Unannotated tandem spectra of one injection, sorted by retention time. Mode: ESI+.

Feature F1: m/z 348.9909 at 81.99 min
331.210 999
289.101 302
291.063 216
266.967 199
330.251 196
305.177 132
290.242 127
332.032 126
261.257 125
313.286 97
303.236 96
275.161 77
265.189 75
307.063 74
335.212 67
193.120 66
186.967 66
251.253 63

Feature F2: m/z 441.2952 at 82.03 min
423.314 999
381.309 672
383.179 434
259.048 307
309.190 283
424.305 263
315.232 255
367.207 253
357.160 250
359.086 225
301.253 180
353.316 175
253.147 171
405.320 168
385.218 147
311.223 136
269.138 135
356.044 130

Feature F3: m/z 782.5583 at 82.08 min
599.499 999
146.982 773
723.492 695
782.566 412
577.517 409
184.073 377
523.470 39
467.251 30
537.484 25

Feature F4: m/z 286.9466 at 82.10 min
104.992 999
177.067 168
205.044 31
204.861 21
213.109 21

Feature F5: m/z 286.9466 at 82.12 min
104.934 999
269.169 372
228.812 258
205.030 143
227.093 143
268.188 139
177.046 114
270.218 112
245.135 109
155.076 65
225.024 56
251.204 54
161.013 51
226.163 50
241.263 48
243.088 44
244.096 43
230.156 42

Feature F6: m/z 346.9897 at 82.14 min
329.278 999
287.135 421
289.127 379
305.205 368
187.016 278
264.973 258
259.191 236
151.117 175
319.184 162
330.231 129
291.143 117
221.123 109
301.262 98
310.061 94
233.198 78
273.258 78
165.113 77
303.274 73

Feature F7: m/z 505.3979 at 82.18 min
487.453 999
496.960 356
447.269 322
488.388 313
445.334 290
423.107 120
469.369 117
421.114 101
443.355 100
496.239 97
446.478 92
444.660 87
461.432 86
417.350 84
420.070 79
463.384 76
361.290 72
448.227 67

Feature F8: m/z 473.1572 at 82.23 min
417.218 999
195.036 827
237.083 609
361.155 322
104.992 145
103.075 119
296.941 85
116.968 76
209.078 49
195.102 48
229.064 42
357.265 41
234.285 40
111.897 39
199.828 36
109.899 33

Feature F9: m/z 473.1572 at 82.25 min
237.024 999
417.223 707
455.357 288
415.128 116
413.222 113
454.381 111
456.299 91
194.998 87
416.321 67
399.253 67
341.224 62
437.196 57
391.165 49
388.189 46
363.012 40
395.379 37
411.290 36
389.098 33

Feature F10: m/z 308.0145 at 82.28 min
266.989 999
224.978 237
290.174 145
178.027 69
284.892 34
135.126 26
168.099 24
162.008 22

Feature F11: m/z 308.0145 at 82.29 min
290.189 999
267.004 681
291.214 412
248.215 376
250.225 355
289.245 349
178.064 339
266.177 215
272.280 121
247.211 120
209.095 100
223.022 96
264.201 93
163.166 82
265.300 81
123.094 70
251.217 68
167.047 67

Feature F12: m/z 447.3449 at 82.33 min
289.027 999
140.991 900
307.096 380
85.029 264
99.003 218
148.905 99
429.355 68
387.101 38
431.125 33
83.080 25
389.191 23

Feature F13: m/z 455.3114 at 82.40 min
455.306 999
437.420 172
395.130 83
373.079 52
397.257 52
315.113 46
438.263 41
367.226 38
371.075 36
370.157 35
329.231 34
325.153 32
381.227 28
447.006 28
396.283 24
208.913 24
359.099 22
411.158 22

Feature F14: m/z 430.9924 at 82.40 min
98.984 999
311.294 624
104.992 232
312.299 124
344.675 57
208.954 51
149.045 37
135.116 36
95.085 35
116.967 31
364.956 28
314.864 26
121.990 23
235.785 21
346.916 20

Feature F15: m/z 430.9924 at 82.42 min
320.917 999
311.256 689
413.280 634
343.084 490
349.075 469
318.906 417
371.062 391
412.395 316
237.024 304
373.051 258
312.210 152
104.931 139
414.175 133
209.003 129
369.333 102
395.054 99
346.074 95
269.054 94

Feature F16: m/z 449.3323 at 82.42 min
179.027 999
266.987 577
137.999 548
104.992 535
389.233 448
431.399 427
150.027 417
149.023 347
109.101 300
148.030 286
111.946 279
178.024 279
330.817 279
196.957 271
317.843 271
302.758 270
334.885 264
111.850 261

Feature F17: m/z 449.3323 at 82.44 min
431.387 999
389.243 409
291.214 279
432.328 232
141.088 184
391.276 175
142.159 173
367.210 143
290.186 143
289.156 134
364.215 99
309.231 97
405.276 86
390.229 84
413.441 83
414.284 63
365.195 63
343.197 59

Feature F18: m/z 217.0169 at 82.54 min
157.027 999
199.089 414
173.031 389
155.103 356
158.101 149
115.030 74
147.115 73
129.002 72
173.970 71
135.036 60
175.120 54
175.923 51
161.181 51
156.057 49
180.980 47
159.093 34
182.180 27
185.137 26

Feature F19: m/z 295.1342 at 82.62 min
277.130 999
237.098 312
235.048 252
179.031 177
259.210 152
278.237 126
249.238 119
253.146 99
207.128 80
137.103 75
221.057 74
267.314 68
123.070 66
239.131 60
209.148 59
99.024 49
165.096 47
251.149 45

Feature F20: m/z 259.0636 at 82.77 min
241.187 999
217.034 990
156.894 570
242.153 398
199.113 366
240.253 298
213.229 243
215.112 137
158.993 133
198.172 119
185.174 119
184.181 118
177.079 114
113.051 87
189.161 86
134.940 81
165.051 79
80.987 77

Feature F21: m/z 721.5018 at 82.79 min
184.073 999
400.995 164
185.077 119
659.700 68
368.084 53
553.026 51
274.732 50
283.999 50
560.078 49
225.232 48
349.204 47
473.086 45
639.459 45
157.841 42

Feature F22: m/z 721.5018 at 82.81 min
703.635 999
661.500 974
663.530 440
636.241 434
704.705 398
184.031 387
637.175 314
597.604 290
660.873 241
639.536 207
580.691 169
479.412 147
686.486 139
689.607 135
662.438 135
685.670 129
679.641 129
633.543 127

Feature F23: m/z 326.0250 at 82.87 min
266.989 999
266.006 418
224.979 337
223.978 67
222.993 37
265.005 20

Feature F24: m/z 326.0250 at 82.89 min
265.979 999
308.237 364
267.039 289
307.228 197
309.198 99
265.289 82
284.182 77
263.216 65
238.283 63
237.179 49
268.116 49
290.295 46
241.132 46
269.201 42
180.985 41
244.091 39
281.307 36
233.199 32

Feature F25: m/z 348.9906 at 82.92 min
331.282 999
291.074 290
289.071 262
266.935 159
332.208 121
261.239 105
186.984 89
303.232 87
307.004 86
330.236 76
340.026 76
306.178 74
313.164 71
321.394 65
292.180 63
163.035 62
288.199 62
179.013 55

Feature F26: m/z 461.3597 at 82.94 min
149.023 999
255.122 116
222.977 113
179.026 104
387.209 88
273.841 74
294.973 74
440.824 73
181.082 68
259.215 64
416.179 63
403.249 57
371.457 57

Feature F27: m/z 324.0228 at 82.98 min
306.227 999
264.038 801
305.253 692
265.016 510
307.232 385
263.173 220
239.056 209
266.236 185
279.180 142
282.212 142
179.055 139
180.036 132
296.246 128
289.321 100
209.093 97
281.161 91
280.129 86
288.268 85

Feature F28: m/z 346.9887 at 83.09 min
104.992 999
286.981 503
319.298 176
177.971 160
169.217 154
99.027 151
281.124 151
137.896 136

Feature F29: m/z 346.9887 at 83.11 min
329.308 999
305.035 343
289.174 334
186.988 232
330.305 221
319.218 169
265.111 151
286.999 137
259.210 127
311.358 125
262.063 122
193.172 119
291.298 108
244.907 107
285.230 105
176.981 105
205.039 98
303.241 97

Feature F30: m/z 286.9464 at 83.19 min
104.902 999
269.109 369
228.852 215
268.215 203
227.183 179
245.174 129
177.115 113
204.901 103
243.150 100
155.104 95
241.190 91
270.105 79
244.092 75
226.088 63
213.202 61
246.001 41
233.131 39
250.287 38

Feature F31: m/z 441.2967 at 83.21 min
381.202 999
423.226 906
383.166 320
367.244 297
315.173 293
424.266 272
359.122 225
311.222 216
309.090 198
385.233 198
259.093 193
357.134 179
353.273 156
395.438 149
301.229 133
356.077 127
405.260 126
184.990 125

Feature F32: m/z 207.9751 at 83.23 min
190.120 999
180.139 501
191.078 483
151.082 394
189.121 367
165.079 315
137.945 307
166.992 274
137.138 249
166.033 230
192.938 217
95.112 156
109.056 146
148.010 125
150.162 123
123.067 110
163.160 94
110.068 89

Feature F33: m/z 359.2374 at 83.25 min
341.326 999
342.292 376
299.206 311
317.222 193
301.248 187
271.241 176
300.040 131
197.169 119
179.053 119
315.354 109
274.089 106
252.978 105
311.311 100
237.116 83
211.121 83
213.185 83
148.947 78
154.998 73

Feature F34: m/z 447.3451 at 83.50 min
289.050 999
140.996 808
307.142 386
85.011 231
98.992 207
148.913 78
429.321 72
431.194 36
430.406 35
387.248 29
389.083 23
83.068 20

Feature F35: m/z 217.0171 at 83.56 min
157.099 999
198.943 495
155.062 463
173.023 377
199.862 100
157.915 94
175.090 94
155.954 70
175.986 65
189.152 62
147.166 60
181.166 46
115.109 43
161.140 40
171.053 32
105.131 30
114.115 20

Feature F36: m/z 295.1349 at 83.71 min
277.179 999
237.060 284
235.071 278
221.140 182
259.144 171
207.174 133
178.966 104
123.112 102
267.241 91
249.144 76
181.091 72
251.145 66
278.173 65
236.233 64
253.081 61
149.156 57
234.289 56
183.152 55

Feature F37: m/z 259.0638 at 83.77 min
217.036 999
241.220 754
156.910 462
199.143 263
242.234 239
200.171 128
177.096 118
216.233 103
223.182 96
180.060 91
214.137 90
213.206 90
217.952 87
212.154 86
198.233 82
185.144 79
240.113 75
249.301 70

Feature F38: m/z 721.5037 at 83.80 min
184.073 999
185.076 108
180.929 56
115.990 54
534.886 54
324.312 48
307.991 45
309.168 43

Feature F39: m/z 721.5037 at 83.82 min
703.687 999
661.373 718
702.822 425
183.993 346
704.717 338
639.557 304
663.686 223
636.316 210
662.600 192
685.489 173
679.438 172
597.617 150
637.202 136
473.381 127
185.103 127
397.389 122
557.321 119
580.633 116

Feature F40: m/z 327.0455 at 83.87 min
266.986 999
224.979 342
267.009 283
223.994 199
266.005 122
249.974 116
98.984 97
267.993 77
174.992 40
163.034 25
183.023 22
233.036 21

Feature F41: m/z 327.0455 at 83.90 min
267.000 999
251.026 313
309.187 233
245.106 122
197.020 102
253.075 98
285.177 85
133.052 68
269.166 64
308.130 59
266.057 58
268.130 57
137.072 53
284.165 41
292.203 41
291.307 40
310.228 37
123.058 33

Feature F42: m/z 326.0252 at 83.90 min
266.989 999
266.005 453
224.979 190
223.978 39
222.993 23
265.005 22

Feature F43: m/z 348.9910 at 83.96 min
331.346 999
291.183 270
289.213 254
266.896 225
305.237 121
292.361 91
332.315 74
187.094 73
243.199 71
307.325 62
293.305 61
313.293 61
235.210 59
263.719 57
289.970 56
195.062 55
169.108 52
251.194 50

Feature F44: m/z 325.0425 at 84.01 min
264.989 999
307.253 805
267.073 254
265.982 253
306.342 247
283.175 134
243.044 97
237.147 90
181.014 78
251.117 77
192.980 74
279.224 71
209.136 65
308.141 64
211.120 56
263.217 55
179.172 52
264.084 49

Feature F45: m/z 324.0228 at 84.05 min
264.987 999
264.003 455
222.976 178
239.000 57

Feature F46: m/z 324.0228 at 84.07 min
306.219 999
264.104 755
265.092 644
305.294 455
307.179 307
263.168 239
239.000 224
266.034 204
282.199 115
180.016 114
279.157 113
209.062 110
179.058 105
295.323 103
235.129 98
268.134 86
277.270 85
283.035 66

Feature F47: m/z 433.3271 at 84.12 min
98.984 999
149.023 379
186.995 361
104.992 312
239.000 184
210.949 148
208.953 82
95.085 67
168.990 53
109.101 42
190.769 42
352.404 40
282.097 36
283.243 34
412.861 33
195.972 33
307.104 33
130.086 32

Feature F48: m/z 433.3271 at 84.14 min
415.322 999
269.060 916
289.085 654
320.899 629
416.247 604
322.899 582
275.119 536
141.035 477
127.033 422
373.107 394
375.089 378
85.018 334
148.954 254
293.195 250
307.329 210
351.091 198
99.097 171
374.128 161

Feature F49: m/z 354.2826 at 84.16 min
102.996 999
175.032 480
337.253 274
336.304 226
294.118 78
269.065 48
267.065 45
297.159 34
335.386 27
280.238 25
296.263 24
295.121 23
272.026 21

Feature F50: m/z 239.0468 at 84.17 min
196.039 999
179.027 619
197.040 592
116.968 438
195.036 387
138.000 364
180.995 265
162.000 182
117.971 180
182.154 100
196.170 38
134.978 36
222.184 34
221.200 29
138.984 27
124.112 27
180.011 25
179.077 24

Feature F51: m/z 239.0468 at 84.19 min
178.948 999
195.965 943
197.005 561
221.103 441
194.984 393
222.114 148
182.092 137
181.018 87
132.993 56
179.952 54
138.105 50
177.034 49
124.091 48
220.172 43
177.974 39
193.164 36
203.189 34
122.992 28

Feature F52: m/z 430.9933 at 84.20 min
98.984 999
104.992 647
311.294 606
208.953 441
210.950 239
312.297 125
343.015 116
320.918 60
341.017 58
361.022 47
364.866 46
316.923 45
184.985 43
186.996 39
251.056 33
282.269 30
161.202 29
390.465 28

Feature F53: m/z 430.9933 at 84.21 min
311.321 999
320.966 869
413.347 739
349.073 568
318.938 495
373.208 357
343.061 319
371.228 292
312.308 236
104.950 211
414.407 187
237.125 171
346.261 136
342.052 128
370.279 120
244.914 97
395.460 89
208.994 83

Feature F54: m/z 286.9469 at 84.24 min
104.992 999
177.067 125
205.044 33
204.958 22

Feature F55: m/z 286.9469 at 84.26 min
104.944 999
269.138 319
228.968 157
204.981 134
227.018 126
268.189 115
226.165 81
155.096 68
244.066 61
243.131 59
224.928 54
213.135 51
270.073 50
245.085 49
223.030 44
241.220 39
259.085 38
250.152 36

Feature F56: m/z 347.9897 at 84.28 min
330.353 999
288.107 718
329.376 707
331.245 486
290.088 458
302.304 307
287.158 263
306.239 247
304.088 194
306.978 174
177.174 165
209.033 160
268.099 143
205.032 142
305.136 124
272.077 124
265.897 121
263.102 118

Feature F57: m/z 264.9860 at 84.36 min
247.163 999
223.031 110
205.043 101
248.137 78
95.066 69
109.049 66
149.031 64
123.154 63
207.085 61
163.122 59
121.011 56
177.084 55
83.058 54
137.106 52
193.201 49
135.130 46
191.048 44
151.076 41

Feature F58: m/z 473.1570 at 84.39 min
417.218 999
195.036 797
237.083 457
361.156 340
104.992 123
296.942 93
103.075 74
227.042 47
197.079 45
452.055 43
217.020 42
170.113 37
261.073 37
371.274 36
408.786 36
165.950 35
353.735 35
132.124 33

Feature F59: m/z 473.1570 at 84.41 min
237.053 999
417.226 733
455.462 287
413.116 176
415.189 132
195.055 128
391.085 106
456.301 72
438.349 41
329.304 41
385.307 40
399.323 39
315.085 37
341.169 36
414.284 36
325.253 36
327.172 34
355.203 33

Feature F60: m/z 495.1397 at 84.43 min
259.064 999
439.203 375
383.140 98

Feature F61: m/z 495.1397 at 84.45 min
258.997 999
439.192 797
477.364 203
435.233 124
476.407 66
413.293 64
383.204 46
478.343 38
407.250 31
410.285 26
451.207 26
434.512 26
437.229 25
323.184 25

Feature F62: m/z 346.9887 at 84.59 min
329.083 999
287.122 330
288.996 302
262.010 181
319.266 173
301.270 141
264.988 125
273.249 117
305.124 115
311.319 110
186.974 87
189.963 69
202.971 68
177.151 66
231.146 59
318.273 59
286.225 58
204.231 57

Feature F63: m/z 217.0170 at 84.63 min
157.070 999
198.952 609
173.065 608
154.995 482
175.089 255
157.923 123
129.025 89
159.099 66
115.122 65
176.082 57
189.225 54
161.134 50
132.966 35
120.974 35
114.095 34
111.037 33
199.952 29
174.124 29

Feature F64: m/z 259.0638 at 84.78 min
241.106 999
217.033 980
199.165 645
156.899 603
242.148 357
185.144 308
201.133 302
177.118 234
215.060 219
216.267 126
188.180 109
114.976 105
231.177 99
214.089 90
90.060 78
198.135 75
223.115 68
202.244 67

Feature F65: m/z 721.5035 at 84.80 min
184.073 999
185.078 137
721.495 121
400.992 94
480.369 61
513.537 60
564.971 59
415.190 58
652.917 56
610.790 56
208.981 54
622.547 54
172.192 52
191.178 50

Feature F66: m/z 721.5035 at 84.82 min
661.490 999
703.585 673
663.549 608
704.417 512
662.762 508
702.932 477
636.251 313
639.348 262
637.118 223
183.994 211
679.394 191
597.563 163
712.652 151
677.579 146
580.674 134
640.285 122
478.582 115
533.299 110

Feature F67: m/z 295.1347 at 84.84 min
277.159 999
237.088 318
235.029 247
179.029 124
278.169 97
207.131 93
253.149 83
259.247 82
239.195 70
233.152 67
123.090 65
221.105 64
249.173 63
236.076 61
225.076 52
193.036 49
109.077 48
137.084 45

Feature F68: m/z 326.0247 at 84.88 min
266.986 999
224.979 533
223.994 289
267.011 226
249.974 142
98.984 108
266.005 107
267.993 74
233.036 42
174.992 37
163.034 26
153.070 21

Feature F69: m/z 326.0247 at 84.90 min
266.993 999
250.985 388
309.192 211
197.041 114
245.004 89
285.169 81
266.115 77
253.143 69
132.987 67
308.305 67
137.009 50
195.077 46
291.152 45
265.269 43
182.983 40
310.231 37
122.972 36
283.230 36

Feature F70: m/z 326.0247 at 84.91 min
266.989 999
266.006 455
224.979 192
223.978 38
265.005 25
222.994 23

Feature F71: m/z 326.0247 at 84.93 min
266.048 999
308.263 359
267.093 248
307.283 235
265.301 140
244.124 62
268.299 59
309.321 57
284.207 57
241.044 56
263.257 50
280.255 41
252.273 36
238.233 34
290.299 32
181.118 31
270.281 26
137.149 25

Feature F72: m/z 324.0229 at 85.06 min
264.987 999
264.003 448
222.976 184
239.000 49

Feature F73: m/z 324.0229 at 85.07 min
306.203 999
263.988 952
305.228 489
264.962 438
307.187 279
265.997 231
263.193 146
178.975 136
236.278 134
239.018 130
282.059 129
281.080 110
262.296 108
267.068 98
288.225 96
296.139 89
209.143 83
179.996 78

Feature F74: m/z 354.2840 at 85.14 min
103.006 999
175.031 566
337.233 295
336.302 247
294.168 74
267.010 48
295.031 45
269.091 41
270.073 38
296.092 32
236.198 27
297.191 25
182.046 22
273.133 21

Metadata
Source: Homo sapiens
Instrument: LTQ Orbitrap Velos
Time: 12 hours
Method: lipidomics, positive mode
Treatment: MERS-CoV expressing RFP infection
Material: Calu-3 2B4 cells
Project: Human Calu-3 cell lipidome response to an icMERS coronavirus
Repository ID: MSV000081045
